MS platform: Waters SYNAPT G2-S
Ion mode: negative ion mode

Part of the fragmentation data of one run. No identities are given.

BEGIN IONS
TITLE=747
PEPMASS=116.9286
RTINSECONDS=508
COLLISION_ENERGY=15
57.088 9
79.031 10
99.925 100
100.077 24
116.928 35
END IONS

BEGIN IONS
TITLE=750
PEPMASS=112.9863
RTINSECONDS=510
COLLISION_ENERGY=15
99.926 100
END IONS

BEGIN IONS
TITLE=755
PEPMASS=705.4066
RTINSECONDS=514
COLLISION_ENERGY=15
66.984 1
268.869 1
273.786 1
332.782 1
372.840 1
386.683 1
423.806 1
425.682 1
432.839 1
434.776 1
446.058 1
446.807 1
467.029 1
468.756 2
496.393 1
515.376 1
519.800 1
536.950 1
537.279 1
551.589 1
559.829 1
569.016 1
573.176 1
577.711 1
579.736 1
609.166 2
618.707 1
705.407 100
END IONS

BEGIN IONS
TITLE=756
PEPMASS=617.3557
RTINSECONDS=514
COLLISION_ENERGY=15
122.975 4
154.895 4
191.033 8
221.119 5
226.223 5
300.827 5
327.128 7
368.796 7
412.798 6
444.816 3
500.471 4
520.664 6
525.086 7
570.227 5
573.185 6
617.356 100
END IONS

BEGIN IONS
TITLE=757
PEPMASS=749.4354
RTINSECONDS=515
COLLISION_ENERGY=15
187.134 3
190.927 2
272.127 2
290.856 4
319.941 3
330.883 3
343.965 3
371.001 2
434.803 2
458.753 2
470.980 1
482.707 2
514.268 2
541.615 1
562.486 2
571.727 2
587.066 4
615.955 2
676.724 4
744.482 2
749.435 100
END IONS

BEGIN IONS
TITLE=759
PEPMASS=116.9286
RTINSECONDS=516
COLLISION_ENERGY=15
60.047 41
71.890 35
79.017 33
99.924 71
104.943 100
116.926 39
END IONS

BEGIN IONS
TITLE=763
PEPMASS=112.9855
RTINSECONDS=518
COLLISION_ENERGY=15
99.926 100
END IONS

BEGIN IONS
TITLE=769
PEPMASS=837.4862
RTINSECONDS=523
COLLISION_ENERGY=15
329.053 24
332.916 16
398.898 50
431.091 18
442.787 13
450.833 15
622.763 21
634.596 24
703.762 21
767.540 12
768.860 35
837.483 100
END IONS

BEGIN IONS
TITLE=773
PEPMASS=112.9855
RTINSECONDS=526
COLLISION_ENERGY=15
99.926 100
END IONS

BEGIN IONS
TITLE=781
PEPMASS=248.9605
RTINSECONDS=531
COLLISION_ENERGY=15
159.891 100
235.121 77
END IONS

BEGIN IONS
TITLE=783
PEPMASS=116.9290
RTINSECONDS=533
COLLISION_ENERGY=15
51.696 12
52.569 13
56.347 25
57.651 12
58.885 12
67.333 37
79.218 15
81.128 15
97.453 18
99.337 22
99.923 98
102.429 18
116.929 100
END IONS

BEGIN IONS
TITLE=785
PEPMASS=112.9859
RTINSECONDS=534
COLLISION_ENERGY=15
99.926 100
END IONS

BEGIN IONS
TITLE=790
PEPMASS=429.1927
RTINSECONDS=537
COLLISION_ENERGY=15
126.986 76
143.897 38
144.906 76
160.893 52
160.901 50
173.078 62
187.922 46
227.870 50
232.828 27
232.833 100
247.308 28
255.230 38
296.122 52
300.051 70
330.175 30
330.253 38
346.761 40
413.181 32
END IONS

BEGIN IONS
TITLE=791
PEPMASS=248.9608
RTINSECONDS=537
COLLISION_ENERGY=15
204.947 77
208.872 86
221.107 95
233.831 100
END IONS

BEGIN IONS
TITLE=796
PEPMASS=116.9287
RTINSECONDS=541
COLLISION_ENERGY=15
58.942 26
99.927 100
100.925 21
100.930 12
101.027 31
116.929 58
END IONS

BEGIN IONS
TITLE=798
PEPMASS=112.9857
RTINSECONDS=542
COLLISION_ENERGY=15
74.221 28
97.929 42
99.925 100
END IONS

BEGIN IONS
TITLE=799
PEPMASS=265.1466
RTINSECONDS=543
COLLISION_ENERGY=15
95.953 28
96.961 73
97.068 36
120.999 12
133.030 13
148.899 15
164.039 12
165.087 12
205.941 33
246.996 16
248.824 13
265.144 100
END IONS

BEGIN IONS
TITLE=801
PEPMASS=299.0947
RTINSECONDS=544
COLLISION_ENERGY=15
62.885 17
99.926 34
100.932 23
106.000 17
115.921 48
116.927 100
127.030 16
128.124 25
141.942 15
159.010 22
169.160 17
171.813 15
184.096 20
185.009 36
186.882 19
186.939 40
201.079 31
211.042 28
213.164 17
215.172 15
215.178 18
227.112 16
227.807 22
229.054 32
234.752 22
235.133 14
250.846 38
252.048 16
254.262 15
255.105 22
256.115 26
267.003 37
286.827 18
289.963 23
294.765 31
END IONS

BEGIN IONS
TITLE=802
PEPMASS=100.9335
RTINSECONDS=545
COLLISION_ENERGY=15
50.060 100
END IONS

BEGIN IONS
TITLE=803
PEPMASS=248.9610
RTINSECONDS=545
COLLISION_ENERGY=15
120.950 54
139.040 100
175.957 60
END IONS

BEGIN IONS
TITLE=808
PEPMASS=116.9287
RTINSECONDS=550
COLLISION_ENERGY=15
99.926 100
100.925 36
101.879 11
114.947 8
116.929 53
END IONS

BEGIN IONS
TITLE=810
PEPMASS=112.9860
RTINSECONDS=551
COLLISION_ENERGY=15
99.927 100
END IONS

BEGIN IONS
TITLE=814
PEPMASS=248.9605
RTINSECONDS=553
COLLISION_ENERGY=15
157.992 59
159.891 100
192.813 52
207.135 67
211.061 93
232.831 74
END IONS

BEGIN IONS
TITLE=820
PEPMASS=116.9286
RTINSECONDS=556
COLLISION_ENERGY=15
99.925 100
100.926 12
116.928 31
END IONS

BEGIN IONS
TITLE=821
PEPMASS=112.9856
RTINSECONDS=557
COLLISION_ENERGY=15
97.932 21
99.926 100
103.397 56
END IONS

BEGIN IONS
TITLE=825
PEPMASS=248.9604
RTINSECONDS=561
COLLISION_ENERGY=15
85.115 30
113.989 39
151.188 76
158.165 35
159.891 100
159.963 76
161.907 50
182.930 39
185.826 35
192.952 48
195.166 33
211.137 67
213.178 93
220.988 43
225.793 41
227.899 78
233.197 46
236.783 78
239.173 30
END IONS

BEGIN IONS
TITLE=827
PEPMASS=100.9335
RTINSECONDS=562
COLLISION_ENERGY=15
84.135 100
84.169 54
END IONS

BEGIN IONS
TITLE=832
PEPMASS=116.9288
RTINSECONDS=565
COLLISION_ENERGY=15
82.787 6
95.579 14
99.927 100
100.924 20
116.928 33
END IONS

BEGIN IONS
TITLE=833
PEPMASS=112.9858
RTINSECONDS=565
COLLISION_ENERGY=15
99.926 100
END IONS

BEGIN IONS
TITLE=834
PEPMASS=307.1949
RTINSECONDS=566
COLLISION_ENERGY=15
96.962 11
104.953 11
115.921 21
116.929 21
138.999 14
145.068 13
165.979 8
179.059 20
183.010 16
183.015 18
193.164 15
195.011 7
199.171 14
205.160 31
209.020 21
215.056 17
218.924 19
223.033 7
223.091 21
238.835 29
239.840 13
247.173 8
256.924 8
288.838 9
307.196 100
END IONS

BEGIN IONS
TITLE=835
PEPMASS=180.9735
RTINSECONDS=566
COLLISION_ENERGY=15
79.957 100
114.933 54
116.928 89
160.891 57
END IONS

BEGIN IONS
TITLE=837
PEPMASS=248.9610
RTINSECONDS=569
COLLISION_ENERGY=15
52.007 30
52.031 42
96.871 41
98.922 28
110.911 80
112.114 28
118.130 28
120.126 39
157.012 89
159.893 48
162.845 50
163.044 44
169.142 28
170.962 100
173.818 35
175.984 56
181.937 28
186.958 28
190.894 67
194.209 28
195.768 28
206.842 56
206.979 72
208.096 65
216.910 52
218.767 41
218.851 30
219.173 33
221.074 26
224.787 59
233.053 65
233.203 70
235.852 52
243.977 26
245.960 31
END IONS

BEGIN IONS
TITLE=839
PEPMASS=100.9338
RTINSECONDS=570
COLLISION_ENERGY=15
100.934 100
END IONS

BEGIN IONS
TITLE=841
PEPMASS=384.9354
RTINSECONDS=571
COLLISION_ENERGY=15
92.919 67
99.925 45
116.928 36
165.090 65
167.033 59
170.003 42
172.994 30
182.882 30
183.012 42
199.852 22
206.852 59
216.852 44
234.075 53
248.966 42
270.865 30
274.890 31
299.068 28
302.372 23
316.784 51
339.194 18
339.205 100
340.290 28
END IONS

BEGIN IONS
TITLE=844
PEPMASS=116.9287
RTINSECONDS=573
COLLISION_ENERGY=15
68.776 11
83.206 9
99.927 95
100.926 73
116.929 100
END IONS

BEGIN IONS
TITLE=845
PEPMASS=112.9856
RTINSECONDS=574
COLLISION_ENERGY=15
97.931 100
99.926 94
100.197 15
END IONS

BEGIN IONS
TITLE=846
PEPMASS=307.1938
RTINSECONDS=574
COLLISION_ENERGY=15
73.010 16
96.960 9
98.940 7
101.941 9
116.928 15
134.023 8
148.900 5
170.006 8
183.009 11
183.051 8
194.047 5
195.139 6
199.168 12
199.851 6
200.176 16
236.998 10
237.056 10
238.836 53
239.831 9
240.832 5
249.923 7
307.196 100
END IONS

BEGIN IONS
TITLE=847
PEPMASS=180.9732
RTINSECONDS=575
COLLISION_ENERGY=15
99.926 63
119.053 100
142.027 70
143.896 100
END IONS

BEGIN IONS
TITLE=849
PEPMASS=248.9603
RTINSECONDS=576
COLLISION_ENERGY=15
57.952 31
65.896 22
70.909 43
85.085 26
86.056 72
91.936 22
100.935 22
102.924 100
120.941 33
125.033 22
146.984 25
149.088 60
151.058 26
154.943 35
159.891 24
181.900 49
183.027 36
188.912 39
190.804 43
197.243 50
203.087 32
210.851 56
217.976 31
218.917 21
219.957 42
221.883 32
240.072 26
END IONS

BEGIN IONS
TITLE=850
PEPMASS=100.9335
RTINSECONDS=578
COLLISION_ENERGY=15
77.669 17
100.933 100
END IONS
